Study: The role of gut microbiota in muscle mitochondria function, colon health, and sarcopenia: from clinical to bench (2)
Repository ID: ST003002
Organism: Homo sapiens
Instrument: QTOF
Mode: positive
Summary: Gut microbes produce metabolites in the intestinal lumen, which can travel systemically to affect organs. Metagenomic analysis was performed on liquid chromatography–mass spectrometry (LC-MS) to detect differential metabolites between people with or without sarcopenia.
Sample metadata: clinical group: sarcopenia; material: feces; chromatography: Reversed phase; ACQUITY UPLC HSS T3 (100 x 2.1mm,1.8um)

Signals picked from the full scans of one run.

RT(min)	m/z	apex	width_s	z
7.87	517.2	7.1e2	36	-
7.87	347.2	3.0e2	4	-
7.88	337.2	2.2e3	5	1
7.88	282.3	4.9e2	9	-
7.89	304.3	4.9e2	3	-
7.90	396.3	8.3e2	6	-
7.90	314.3	3.6e2	2	-
7.91	335.3	1.1e3	2	-
7.91	375.3	8.8e2	3	-
7.91	291.2	5.6e2	25	-
7.91	228.1	4.5e2	35	-
7.92	159.0	4.1e2	8	-
7.92	346.3	3.0e2	7	-
7.93	209.2	1.2e3	4	-
7.94	81.0	2.6e2	3	-
7.95	418.2	5.5e2	3	-
7.95	181.0	1.4e3	37	-
7.95	119.1	9.0e2	4	-
7.95	453.2	6.9e2	3	-
7.95	339.0	4.7e2	19	-
7.97	281.2	9.6e2	19	-
7.97	163.1	4.7e2	47	-
7.98	335.2	6.2e2	16	-
7.99	185.1	1.8e3	37	-
7.99	518.3	3.8e2	8	-
8.00	462.3	9.0e2	7	-
8.00	442.4	7.1e2	6	-
8.00	435.3	4.0e2	7	-
8.01	517.3	1.2e3	11	-
8.02	311.2	4.1e2	31	-
8.02	309.2	4.1e2	31	-
8.02	433.3	2.8e2	6	-
8.02	475.3	2.7e2	3	-
8.03	473.3	5.2e2	7	-
8.03	443.4	3.4e2	4	-
8.05	319.2	7.8e2	18	-
8.05	518.4	3.2e2	7	-
8.05	263.0	5.9e2	19	-
8.05	321.2	5.7e2	28	-
8.07	108.0	4.7e2	35	-
8.08	347.2	6.5e2	8	-
8.08	333.2	5.6e2	31	-
8.08	398.3	4.7e2	6	-
8.09	437.2	1.9e3	4	1
8.09	432.2	8.0e2	4	-
8.09	143.0	6.4e2	74	-
8.09	672.3	3.8e2	2	-
8.09	332.3	3.7e2	14	-
8.09	81.0	3.1e2	7	-
8.10	119.1	5.7e2	4	-
8.10	453.2	3.9e2	2	-
8.10	457.3	6.1e2	4	-
8.11	349.2	4.7e2	7	-
8.11	679.4	4.7e2	3	-
8.11	435.3	4.2e2	2	-
8.12	357.3	1.3e3	3	1
8.12	409.3	8.0e2	4	-
8.12	459.3	4.5e2	18	-
8.12	475.3	4.2e2	7	-
8.12	277.2	4.2e2	3	-
8.12	501.3	3.5e2	3	-
8.12	545.3	3.2e2	3	-
8.13	334.1	5.8e2	4	-
8.13	323.1	5.4e2	3	-
8.13	547.4	3.9e2	7	-
8.13	159.0	3.3e2	17	-
8.13	477.3	3.2e2	4	-
8.14	517.3	9.8e2	5	-
8.14	281.2	8.9e2	12	-
8.15	462.3	2.0e3	3	1
8.15	316.3	1.5e3	4	-
8.15	353.3	6.9e2	3	-
8.15	282.3	4.0e2	9	-
8.15	299.3	2.9e2	5	-
8.17	422.3	5.8e2	5	-
8.19	435.3	3.1e2	2	-
8.20	124.0	8.5e2	37	-
8.20	351.2	5.1e2	29	-
8.20	326.2	4.8e2	2	-
8.20	529.9	4.8e2	26	-
8.20	295.2	4.3e2	9	-
8.21	105.0	7.0e2	30	-
8.21	339.0	4.2e2	6	-
8.21	339.2	3.9e2	2	-
8.22	319.2	9.2e2	7	-
8.22	158.0	5.1e2	63	-
8.22	89.1	2.2e2	2	-
8.23	140.0	1.8e3	162	-
8.23	130.2	4.6e2	38	-
8.23	81.0	3.2e2	5	-
8.24	418.3	4.0e2	3	-
8.24	337.2	1.0e3	4	-
8.24	451.3	5.9e2	2	-
8.25	393.3	9.1e2	3	-
8.25	353.3	8.9e2	3	-
8.25	314.3	6.6e2	14	-
8.25	378.3	4.2e2	2	-
8.25	459.3	2.9e2	5	-
8.26	418.4	7.6e2	3	-
8.27	449.3	4.0e2	8	-
8.28	500.3	1.8e3	5	1
8.28	470.3	1.1e3	9	1
8.28	282.3	3.3e2	4	-
8.29	489.2	3.7e2	3	-
8.29	490.2	3.4e2	2	-
8.29	767.6	2.2e3	4	1
8.29	410.3	1.3e3	4	-
8.29	929.5	8.9e2	3	1
8.29	339.3	7.4e2	4	-
8.30	501.3	3.1e2	4	-
8.31	478.3	7.4e2	3	-
8.31	436.3	4.0e2	2	-
8.32	473.2	7.2e2	5	-
8.32	868.5	4.4e2	3	-
8.32	475.3	2.9e2	4	-
8.33	517.3	3.3e2	6	-
8.34	413.3	1.5e3	3	-
8.34	805.6	1.1e3	2	-
8.34	429.2	6.6e2	2	-
8.34	519.3	3.6e2	9	-
8.34	286.3	3.1e2	8	-
8.34	852.6	2.0e3	3	1
8.34	408.3	1.9e3	3	1
8.34	373.3	5.0e2	3	-
8.35	461.3	1.0e3	3	-
8.35	477.3	7.6e2	3	-
8.35	547.4	6.6e2	9	-
8.35	545.3	5.3e2	9	-
8.35	501.3	4.8e2	12	-
8.36	460.3	1.9e3	3	-
8.36	476.3	9.9e2	3	-
8.36	897.7	8.5e2	2	1
8.36	558.3	6.2e2	7	-
8.36	334.1	4.4e2	2	-
8.36	298.2	3.5e2	9	-
8.36	251.2	3.1e2	11	-
8.37	542.3	1.9e3	3	1
8.37	293.2	3.9e2	41	-
8.40	468.4	9.6e2	3	-
8.40	526.4	2.5e2	10	-
8.42	477.4	2.9e2	3	-
8.43	319.2	1.2e3	12	-
8.44	393.3	3.9e2	2	-
8.44	351.2	3.8e2	18	-
8.44	291.2	3.4e2	9	-
8.45	356.3	7.6e2	2	-
8.45	328.2	7.3e2	3	-
8.45	335.2	3.9e2	20	-
8.46	83.0	2.8e2	4	-
8.47	140.0	1.6e3	48	-
8.47	395.3	1.0e3	3	-
8.47	355.3	7.6e2	3	-
8.48	424.3	1.1e3	3	-
8.48	446.3	4.1e2	2	-
8.48	518.4	3.2e2	10	-
8.49	356.4	1.5e3	4	-
8.49	454.3	1.4e3	3	1
8.49	468.4	1.1e3	3	-
8.49	476.3	5.9e2	4	-
8.49	475.3	3.8e2	12	-
8.49	229.1	2.7e2	5	-
8.50	473.3	5.3e2	4	-
8.50	392.3	5.2e2	5	-
8.50	457.3	4.4e2	25	-
8.51	391.2	1.0e3	6	-
8.51	531.3	5.7e2	5	-
8.52	181.0	1.4e3	18	-
8.52	415.2	9.7e2	3	-
8.52	351.3	6.5e2	12	-
8.52	263.0	5.8e2	16	-
8.52	466.3	3.2e2	2	-
8.53	437.2	7.7e2	3	-
8.53	158.0	5.9e2	54	-
8.53	143.0	5.6e2	18	-
8.53	443.4	2.5e2	3	-
8.54	398.3	1.8e3	7	1
8.54	515.3	6.1e2	16	-
8.54	328.3	2.6e2	4	-
8.56	321.2	4.2e2	19	-
8.56	369.3	3.2e2	5	-
8.57	297.2	1.4e3	48	-
8.59	355.3	8.7e2	3	-
8.59	496.3	5.5e2	4	-
8.59	311.2	3.3e2	20	-
8.60	319.2	1.2e3	5	-
8.60	159.0	2.9e2	16	-
8.61	356.4	7.5e2	8	-
8.61	205.1	6.6e2	57	-
8.61	526.4	2.3e2	5	-
8.62	101.9	8.8e2	19	-
8.62	257.0	8.5e2	17	-
8.63	298.2	2.9e2	7	-
8.64	245.2	1.0e3	3	-
8.64	433.3	3.5e2	5	-
8.64	329.2	8.4e2	2	-
8.64	165.1	7.1e2	5	-
8.64	333.2	4.2e2	44	-
8.66	391.2	9.1e2	3	-
8.66	369.3	3.9e2	2	-
8.66	302.3	2.8e2	4	-
